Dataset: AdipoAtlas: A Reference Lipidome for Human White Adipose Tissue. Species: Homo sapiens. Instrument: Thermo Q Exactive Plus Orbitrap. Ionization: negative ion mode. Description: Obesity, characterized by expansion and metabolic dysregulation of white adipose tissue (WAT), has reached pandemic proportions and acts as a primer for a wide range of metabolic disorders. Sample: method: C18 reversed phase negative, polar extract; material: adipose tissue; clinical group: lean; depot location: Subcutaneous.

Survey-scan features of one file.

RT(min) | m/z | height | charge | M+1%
11.84 | 854.830 | 4.7e4 | - | -
11.84 | 566.903 | 6.5e4 | - | -
11.86 | 246.936 | 4.0e4 | - | -
11.87 | 489.391 | 9.3e5 | 1 | 27
11.87 | 913.584 | 4.0e5 | 1 | 56
11.87 | 426.395 | 3.7e5 | 1 | 29
11.87 | 540.388 | 1.6e5 | - | -
11.87 | 586.378 | 1.4e5 | 1 | 34
11.87 | 656.885 | 1.1e5 | - | -
11.87 | 492.899 | 8.2e4 | - | -
11.87 | 452.862 | 8.0e4 | 1 | 20
11.87 | 571.318 | 7.7e4 | - | -
11.87 | 604.872 | 5.9e4 | - | -
11.87 | 118.102 | 4.6e4 | - | -
11.87 | 526.855 | 4.5e4 | - | -
11.87 | 516.427 | 4.2e4 | - | -
11.88 | 446.906 | 6.2e5 | - | -
11.88 | 520.910 | 3.7e5 | - | -
11.88 | 582.881 | 3.5e5 | - | -
11.88 | 498.397 | 2.8e5 | 1 | 31
11.88 | 650.868 | 2.2e5 | - | -
11.88 | 588.898 | 2.2e5 | 1 | 14
11.88 | 288.937 | 1.3e5 | - | -
11.88 | 718.856 | 1.3e5 | 1 | 13
11.88 | 430.928 | 1.2e5 | - | -
11.88 | 542.364 | 9.6e4 | 1 | 40
11.88 | 498.916 | 8.0e4 | - | -
11.88 | 520.850 | 7.8e4 | - | -
11.88 | 561.289 | 7.6e4 | 1 | 24
11.88 | 453.926 | 6.1e4 | - | -
11.88 | 463.896 | 5.2e4 | - | -
11.88 | 656.825 | 4.3e4 | - | -
11.88 | 176.952 | 4.2e4 | - | -
11.88 | 662.842 | 4.2e4 | - | -
11.89 | 158.978 | 5.1e5 | - | -
11.89 | 786.843 | 7.2e4 | - | -
11.89 | 724.873 | 5.2e4 | - | -
11.90 | 576.864 | 1.9e5 | - | -
11.90 | 578.869 | 9.0e4 | - | -
11.90 | 497.401 | 7.1e4 | - | -
